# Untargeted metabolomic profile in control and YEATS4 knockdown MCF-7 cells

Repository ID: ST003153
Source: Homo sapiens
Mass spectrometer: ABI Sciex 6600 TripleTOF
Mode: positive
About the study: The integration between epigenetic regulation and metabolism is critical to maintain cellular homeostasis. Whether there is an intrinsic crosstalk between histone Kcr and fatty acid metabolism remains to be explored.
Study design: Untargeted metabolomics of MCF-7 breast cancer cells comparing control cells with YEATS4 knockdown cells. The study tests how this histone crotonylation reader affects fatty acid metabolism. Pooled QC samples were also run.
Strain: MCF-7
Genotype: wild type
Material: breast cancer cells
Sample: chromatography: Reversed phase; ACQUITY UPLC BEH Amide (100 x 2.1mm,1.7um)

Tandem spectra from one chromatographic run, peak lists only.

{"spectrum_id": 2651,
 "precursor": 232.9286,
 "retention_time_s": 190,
 "moz": [54.9876,60.9060,84.0510,90.9460,92.0969,98.9778,101.0622,118.0634,123.8342,130.0614,134.0634,138.0566,142.9372,145.0791],
 "height": [25,12,12,12,12,100,12,12,12,12,12,12,12,49]}

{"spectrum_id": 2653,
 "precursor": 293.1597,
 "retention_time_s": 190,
 "moz": [84.0845,98.9764,107.1137,111.9673,136.0740,146.0337,154.9389,166.8739,189.8910,210.8658,219.1017,225.9252,226.2443,233.0442],
 "height": [50,100,25,25,25,25,25,25,25,25,25,25,25,25]}

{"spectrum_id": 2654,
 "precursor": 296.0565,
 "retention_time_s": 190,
 "moz": [46.0674,55.9579,58.0641,59.0503,71.0692,79.0150,86.0978,89.0396,97.0508,99.0855,111.0694,136.0690,149.0311,250.9909],
 "height": [100,8,8,24,8,8,8,8,8,8,8,16,24,16]}

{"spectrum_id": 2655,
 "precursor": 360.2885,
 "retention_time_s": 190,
 "moz": [43.0130,60.0796,68.0650,72.0822,83.0887,85.0292,86.0339,98.9806,99.0841,103.0398,121.1032,204.1288,214.9609,360.2904],
 "height": [7,22,7,15,7,100,15,15,7,22,15,15,48,68]}

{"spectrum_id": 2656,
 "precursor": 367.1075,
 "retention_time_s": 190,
 "moz": [42.0343,59.0600,59.9490,84.0806,97.1034,136.0625,137.0380,167.0791,176.1455,190.0944,244.1670,248.1469,308.2176,360.2851],
 "height": [8,100,8,8,8,4,4,8,25,8,32,8,8,8]}

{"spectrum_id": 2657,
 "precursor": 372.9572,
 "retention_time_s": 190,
 "moz": [101.0608,123.0581,131.9240,132.9915,133.1034,136.0674,137.0709,142.1671,144.0180,146.0405,214.9671,256.9709,270.9294,312.9307],
 "height": [50,75,25,25,25,25,25,25,25,25,100,100,50,100]}

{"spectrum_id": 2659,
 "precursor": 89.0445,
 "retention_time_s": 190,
 "moz": [41.0398,42.0361,44.0273,44.9808,45.9883,46.9886,50.0474,53.0386,55.0532,55.9137,57.9689,58.9963,61.0135,72.0476],
 "height": [100,29,29,33,67,29,29,29,33,29,29,33,100,33]}

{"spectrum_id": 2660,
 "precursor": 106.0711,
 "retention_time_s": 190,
 "moz": [41.0389,46.9954,49.0108,57.0693,58.0674,61.0124,74.0208,89.0422],
 "height": [52,7,4,4,4,100,4,11]}

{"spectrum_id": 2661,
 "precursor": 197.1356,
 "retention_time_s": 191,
 "moz": [47.9297,56.9642,58.9078,59.0481,61.0157,70.0727,70.9626,79.0425,81.0467,82.0543,83.0503,97.0785,142.9540,152.9355],
 "height": [33,67,33,33,33,33,33,33,33,33,33,100,67,67]}

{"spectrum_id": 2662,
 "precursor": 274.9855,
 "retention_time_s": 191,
 "moz": [44.9996,46.9453,60.0600,74.0063,80.9467,85.0318,86.0326,97.0121,98.9778,161.0936,174.8961,192.9085,196.9564,212.1227],
 "height": [20,20,20,40,20,100,60,40,40,40,40,40,40,40]}

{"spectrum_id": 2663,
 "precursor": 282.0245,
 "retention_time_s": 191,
 "moz": [45.0166,74.1079,85.0318,87.0471,98.9792,136.0658,150.0330,152.0608,178.9337,192.2123,194.0678,196.9761,222.8264,240.9975],
 "height": [12,12,12,12,100,23,12,12,12,12,23,12,23,58]}

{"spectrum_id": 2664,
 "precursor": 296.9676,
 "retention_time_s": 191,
 "moz": [46.0665,55.0512,59.0589,98.9778,107.0788,116.9893,138.9713,154.9354,160.8635,172.9519,196.1407,196.9485,214.9589,281.0572],
 "height": [14,14,27,27,14,14,14,41,14,27,14,68,100,27]}

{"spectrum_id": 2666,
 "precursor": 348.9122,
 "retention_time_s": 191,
 "moz": [80.9493,98.9778,119.0948,122.0717,147.0834,154.9372,157.9182,165.9963,166.8702,177.8938,184.8146,246.8734,248.8647,256.9754],
 "height": [14,70,14,14,70,14,14,14,14,14,14,28,28,100]}

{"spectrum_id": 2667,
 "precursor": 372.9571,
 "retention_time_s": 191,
 "moz": [52.0475,83.1080,107.9487,114.9642,116.9194,123.0613,129.0584,131.0635,132.1324,136.0674,137.0709,214.9568,256.9731,312.9431],
 "height": [33,33,33,33,33,67,33,33,33,33,67,67,67,100]}

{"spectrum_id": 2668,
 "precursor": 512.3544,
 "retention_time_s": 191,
 "moz": [59.0633,88.9760,104.1082,148.8682,173.0314,181.0681,208.8117,231.7802,239.1597,249.0421,254.2185,256.9619,284.3322,315.8837],
 "height": [100,100,100,100,100,100,100,100,100,100,100,100,100,100]}

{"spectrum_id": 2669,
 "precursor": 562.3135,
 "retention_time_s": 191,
 "moz": [43.9779,47.0773,68.9782,73.0651,76.0759,86.1004,89.0635,143.0431,187.1163,188.0210,193.2424,196.9623,223.0258,356.1755],
 "height": [33,33,33,33,33,67,33,33,67,33,33,33,33,100]}

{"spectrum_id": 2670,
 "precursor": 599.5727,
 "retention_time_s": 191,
 "moz": [86.0938,89.9117,96.9000,98.0822,126.8678,133.0904,195.1500,212.9136,252.7418,253.8265,306.2518,410.6896,483.8328,599.5692],
 "height": [8,8,8,8,8,16,8,8,8,8,8,8,16,100]}

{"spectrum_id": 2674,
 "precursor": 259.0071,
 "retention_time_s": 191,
 "moz": [40.0296,41.0038,69.0355,74.0631,76.0048,83.0682,86.9907,98.9778,99.9800,100.9817,110.0380,140.0785,155.0632,156.0307],
 "height": [20,20,20,20,20,20,20,100,40,20,40,60,40,40]}

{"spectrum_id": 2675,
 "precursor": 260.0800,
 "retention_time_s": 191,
 "moz": [59.0006,82.0302,98.9792,100.9887,140.0253,157.0452],
 "height": [5,8,100,5,5,10]}

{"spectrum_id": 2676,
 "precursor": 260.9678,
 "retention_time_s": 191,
 "moz": [50.0424,51.0244,59.0017,68.9677,81.0289,82.0123,86.0899,89.0064,98.9792,99.9843,100.9760,102.9714,109.9967,110.1368],
 "height": [16,16,16,16,16,16,16,16,100,16,16,47,16,16]}

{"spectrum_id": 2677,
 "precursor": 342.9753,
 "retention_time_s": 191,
 "moz": [98.9778,102.9756,109.9348,140.8447,154.9337,160.0002,163.8216,172.9482,216.9580,240.9670,241.9956,259.2965,260.9694,264.8157],
 "height": [67,33,33,33,33,33,33,100,33,33,67,33,100,33]}

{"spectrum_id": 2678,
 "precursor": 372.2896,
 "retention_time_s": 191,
 "moz": [46.0665,61.0585,85.0266,91.0117,101.0608,111.0457,129.0553,136.0576,186.8972,219.8637,232.7611,270.9248,276.2013,311.9694],
 "height": [50,50,50,50,100,50,50,50,50,50,50,100,50,50]}

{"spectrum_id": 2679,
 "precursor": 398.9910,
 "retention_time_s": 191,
 "moz": [55.0783,59.0568,129.0521,149.0483,180.9811,211.0475,235.9301,236.9350,238.2130,240.9953,256.9709,271.2418,272.8366,274.9951],
 "height": [16,16,16,16,16,16,16,16,16,32,100,16,16,16]}

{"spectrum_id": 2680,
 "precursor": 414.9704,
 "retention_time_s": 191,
 "moz": [42.0607,72.0834,77.9703,98.9778,119.0872,180.1351,215.9676,251.1758,256.9776,259.1653,263.1557,274.9927,278.1620,302.1535],
 "height": [8,8,8,8,15,8,8,8,100,8,15,15,8,15]}

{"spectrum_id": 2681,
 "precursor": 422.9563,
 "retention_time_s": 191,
 "moz": [40.9489,48.0261,59.0611,72.0774,99.0813,160.0909,189.0650,204.9448,205.9540,208.0103,214.9692,241.2179,256.9821,258.9866],
 "height": [100,100,100,100,100,100,100,100,100,100,100,100,100,100]}

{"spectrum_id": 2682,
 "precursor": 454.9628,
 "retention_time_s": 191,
 "moz": [44.0441,61.9834,80.9480,97.8958,121.0877,167.9467,168.0779,189.7980,207.0992,214.9671,230.9102,252.2192,261.9988,372.9561],
 "height": [33,33,33,33,33,33,67,33,67,67,33,33,33,100]}

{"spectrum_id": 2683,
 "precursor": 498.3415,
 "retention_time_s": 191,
 "moz": [59.0233,109.9083,113.1093,116.1350,125.9198,177.1149,192.2357,213.2315,215.7611,221.2307,247.9831,253.0502,257.9721,265.2458],
 "height": [50,50,50,100,50,50,50,50,50,50,50,50,50,50]}

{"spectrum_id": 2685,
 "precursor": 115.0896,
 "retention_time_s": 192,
 "moz": [40.0092,41.0407,43.0121,44.0497,46.0569,55.0553,57.0608,59.9784,68.0534,70.0680,88.9547,101.1060,104.1412,110.0601],
 "height": [10,10,10,12,10,23,12,12,12,100,12,12,12,12]}

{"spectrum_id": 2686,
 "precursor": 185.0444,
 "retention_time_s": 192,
 "moz": [43.0195,56.9611,58.0716,58.9801,69.0682,70.0668,71.0549,75.9252,82.0722,82.9991,84.0008,102.9699,110.0690,111.0087],
 "height": [7,7,7,20,7,7,7,7,13,20,27,100,27,13]}

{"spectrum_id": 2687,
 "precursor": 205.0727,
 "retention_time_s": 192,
 "moz": [44.0525,46.9944,51.9451,58.9974,71.0526,75.0241,85.0123,86.9960,102.0451,102.9699,103.8732,108.8764,150.9537,162.1316],
 "height": [40,20,20,60,20,20,100,40,40,40,20,20,40,40]}

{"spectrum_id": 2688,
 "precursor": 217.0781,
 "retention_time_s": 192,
 "moz": [45.0355,47.9501,55.0595,59.0514,73.0266,74.9304,76.9302,83.0542,85.0085,98.9778,111.0442,127.0831,131.0619,155.0719],
 "height": [13,7,13,7,7,33,7,7,7,100,20,7,7,13]}

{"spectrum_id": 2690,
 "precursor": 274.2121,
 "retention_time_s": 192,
 "moz": [85.0305,98.9778],
 "height": [100,11]}

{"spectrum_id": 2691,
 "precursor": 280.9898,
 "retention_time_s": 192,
 "moz": [57.0661,58.9024,85.0305,98.9736,107.1471,134.0634,136.0658,149.0260,150.0296,151.0297,152.0781,166.0778,197.0669,198.9852],
 "height": [8,8,38,8,8,8,100,15,48,15,15,15,15,31]}

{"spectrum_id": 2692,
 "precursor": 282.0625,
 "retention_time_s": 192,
 "moz": [98.9778,109.1097,110.0690,120.0815,136.0690,137.0627,166.0905,167.2117,184.9694,190.8139,199.9757,216.0069,226.1513,240.9953],
 "height": [100,13,13,13,7,7,7,7,7,7,7,13,13,57]}

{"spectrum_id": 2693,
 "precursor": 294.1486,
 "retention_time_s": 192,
 "moz": [43.0370,55.0741,55.9001,59.0481,67.0186,74.0607,75.0168,86.1043,88.0412,94.8866,110.8636,136.0658,166.0217,181.8576],
 "height": [50,50,50,50,50,50,50,50,100,50,50,100,100,100]}

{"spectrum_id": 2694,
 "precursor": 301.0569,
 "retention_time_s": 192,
 "moz": [47.0243,52.9742,58.0663,95.1154,98.9750,100.9817,112.8972,121.0583,123.0425,130.9380,134.0113,138.1127,142.0816,161.9563],
 "height": [33,33,100,33,67,33,33,33,33,33,33,33,33,33]}

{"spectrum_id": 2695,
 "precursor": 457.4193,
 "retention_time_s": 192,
 "moz": [116.0699,131.0056,133.8991,149.9229,158.0896,160.1833,166.1358,214.9712,256.9731,257.9744,258.9821,312.9307,380.3284,398.3547],
 "height": [40,20,20,20,40,20,20,40,100,40,40,60,40,40]}

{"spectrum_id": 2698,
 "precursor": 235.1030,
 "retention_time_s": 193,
 "moz": [40.9498,46.0674,51.9127,57.9785,65.0804,77.9133,78.0374,90.0570,90.9233,98.9750,103.0955,103.9520,112.0506,232.0413],
 "height": [50,50,50,50,50,50,50,50,50,100,50,50,100,100]}

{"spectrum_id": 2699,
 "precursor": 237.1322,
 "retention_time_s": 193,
 "moz": [57.0704,62.0033,77.0387,80.0515,94.0193,98.0725,103.0555,106.0719,107.0584,108.0451,120.0846,125.0728,137.9427,224.2511],
 "height": [5,5,9,9,5,5,5,5,5,19,100,90,5,9]}

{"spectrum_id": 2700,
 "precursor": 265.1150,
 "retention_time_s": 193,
 "moz": [82.0301,112.0446,120.0846,122.0748,136.0658,148.0651,178.0813,196.9722,217.0926,223.9839],
 "height": [22,5,6,5,100,8,13,5,5,8]}

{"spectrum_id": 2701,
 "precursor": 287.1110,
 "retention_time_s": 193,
 "moz": [46.9068,59.0665,60.0589,82.0314,93.0936,98.9778,112.0595,113.0555,120.0846,123.0815,128.9547,136.0658,178.0831,255.7131],
 "height": [19,19,19,19,19,19,38,58,19,19,38,100,58,38]}

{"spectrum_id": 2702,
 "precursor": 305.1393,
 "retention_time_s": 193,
 "moz": [45.9159,46.0674,81.0694,88.8752,92.0147,96.0152,110.0734,111.1183,115.0818,128.9339,140.0186,155.0509,156.9414,179.0616],
 "height": [33,67,33,33,33,33,33,33,33,33,33,33,33,100]}

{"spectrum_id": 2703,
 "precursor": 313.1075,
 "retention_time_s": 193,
 "moz": [59.0849,68.9876,75.8750,78.9488,91.0587,92.0807,97.0065,98.9736,130.1560,132.9948,136.0822,147.1260,166.1140,239.0836],
 "height": [33,33,33,33,100,33,33,33,33,33,33,33,33,67]}

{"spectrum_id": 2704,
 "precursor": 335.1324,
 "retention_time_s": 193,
 "moz": [60.0557,91.9284,115.0079,115.9064,134.1024,149.0260,174.0700,178.0963,195.1441,211.8588,218.9873,222.1975,223.9102,335.1315],
 "height": [14,7,7,7,7,7,7,7,7,14,7,7,7,100]}

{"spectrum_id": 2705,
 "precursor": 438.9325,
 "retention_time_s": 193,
 "moz": [47.9988,83.9093,90.0783,105.8983,107.9458,125.0460,137.8915,155.0842,179.0804,220.1618,226.9382,252.0898,253.0569,312.9382],
 "height": [33,33,33,33,33,33,33,33,33,33,33,33,33,100]}

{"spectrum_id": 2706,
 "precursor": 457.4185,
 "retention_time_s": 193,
 "moz": [41.9796,85.0655,96.0400,99.9744,114.8859,116.0760,118.0023,140.0220,171.9314,181.1078,181.2289,226.0456,398.3491,457.4145],
 "height": [12,12,12,12,12,12,12,25,12,12,12,25,25,100]}

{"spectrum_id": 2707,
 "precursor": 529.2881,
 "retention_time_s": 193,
 "moz": [43.0204,120.0861,133.8633,138.8520,159.8882,161.1649,182.0851,207.1255,221.0907,235.1149,290.8936,329.1587,363.8444,457.4114],
 "height": [36,100,36,36,18,18,54,36,36,36,36,72,36,36]}

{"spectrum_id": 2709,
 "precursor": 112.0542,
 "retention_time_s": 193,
 "moz": [42.0343,42.9577,45.9149,51.9927,57.0501,58.9844,63.9606,67.0289,68.0267,70.0433,83.0592,94.0424,95.0262,112.0565],
 "height": [16,16,16,16,16,16,16,47,16,16,47,32,100,32]}

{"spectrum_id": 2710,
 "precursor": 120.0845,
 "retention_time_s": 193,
 "moz": [43.0527,54.9896,56.0525,57.9325,58.0662,59.0751,60.0807,61.0222,71.0679,77.0362,87.0693,91.0532,102.0947,103.0554],
 "height": [25,25,100,25,75,75,50,25,25,25,25,50,75,50]}

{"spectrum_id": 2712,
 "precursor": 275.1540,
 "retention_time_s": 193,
 "moz": [74.0075,85.0304,86.0077,97.0134,98.9778,132.0143,135.0855,151.0589,154.1282,169.0740,184.1178,212.1144,230.1333,258.1299],
 "height": [16,54,51,26,100,42,16,16,21,16,16,39,16,16]}

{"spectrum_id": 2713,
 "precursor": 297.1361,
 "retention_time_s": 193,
 "moz": [47.0773,55.0595,71.8830,79.9270,85.0330,86.0964,97.1020,98.9778,154.9371,168.1087,172.9536,196.9484,214.9587,219.1556],
 "height": [9,9,9,9,9,9,18,18,36,18,18,45,100,27]}

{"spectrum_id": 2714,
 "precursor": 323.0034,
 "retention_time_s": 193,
 "moz": [59.0600,98.9750,104.9948,240.9973],
 "height": [7,22,7,100]}

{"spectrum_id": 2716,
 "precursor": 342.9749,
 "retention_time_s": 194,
 "moz": [56.0620,70.0691,90.0649,98.9778,106.9304,114.0918,117.0546,123.0409,125.0051,130.8768,137.8584,172.9555,256.9797,260.9669],
 "height": [14,14,14,28,14,14,14,14,14,28,14,28,100,71]}

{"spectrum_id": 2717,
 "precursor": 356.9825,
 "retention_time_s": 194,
 "moz": [84.9656,98.9791,142.1686,149.0139,152.8241,154.9301,164.0734,172.9481,175.8042,182.8215,214.9587,216.0666,256.9729,296.9456],
 "height": [50,50,50,50,50,50,50,50,50,50,100,50,100,100]}

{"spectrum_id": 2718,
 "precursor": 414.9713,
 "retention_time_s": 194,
 "moz": [72.1024,86.0703,98.9833,119.0932,136.0657,155.8165,157.1332,165.1174,178.0155,215.9654,256.9729,274.9832,280.1059,295.9124],
 "height": [6,6,12,12,6,6,6,6,6,12,100,12,12,12]}

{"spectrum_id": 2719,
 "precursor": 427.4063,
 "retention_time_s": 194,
 "moz": [59.0621,72.0714,80.9454,133.1017,144.1056,161.1416,171.0000,185.8227,203.0458,233.7418,256.9707,368.8581,410.3733,427.4003],
 "height": [50,25,25,25,75,25,25,25,25,25,75,50,75,100]}

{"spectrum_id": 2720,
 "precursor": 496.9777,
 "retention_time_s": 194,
 "moz": [54.9386,77.1016,80.9353,112.8792,127.9893,131.1438,141.9559,256.9729,266.1964,338.9704,369.4494,399.3986,414.9668,463.2880],
 "height": [25,25,25,25,25,25,25,100,50,100,50,50,75,50]}

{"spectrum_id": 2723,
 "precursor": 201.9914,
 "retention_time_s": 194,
 "moz": [48.0367,55.0845,58.9790,60.9575,84.0819,91.0573,97.9180,98.9764,99.9842,100.9830,102.0933,102.9698,112.0103,161.0863],
 "height": [33,67,33,33,67,33,33,100,67,100,67,67,33,67]}

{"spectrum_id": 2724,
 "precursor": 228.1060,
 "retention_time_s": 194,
 "moz": [95.0262,112.0520],
 "height": [7,100]}

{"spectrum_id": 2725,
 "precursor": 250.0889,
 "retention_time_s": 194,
 "moz": [69.0716,95.1208,101.0593,112.0520,115.0908,134.0389,150.1707,156.9448,188.7828,191.8733,207.1556,215.0205,233.0526,244.9008],
 "height": [33,33,33,100,33,100,33,33,33,33,33,33,33,33]}
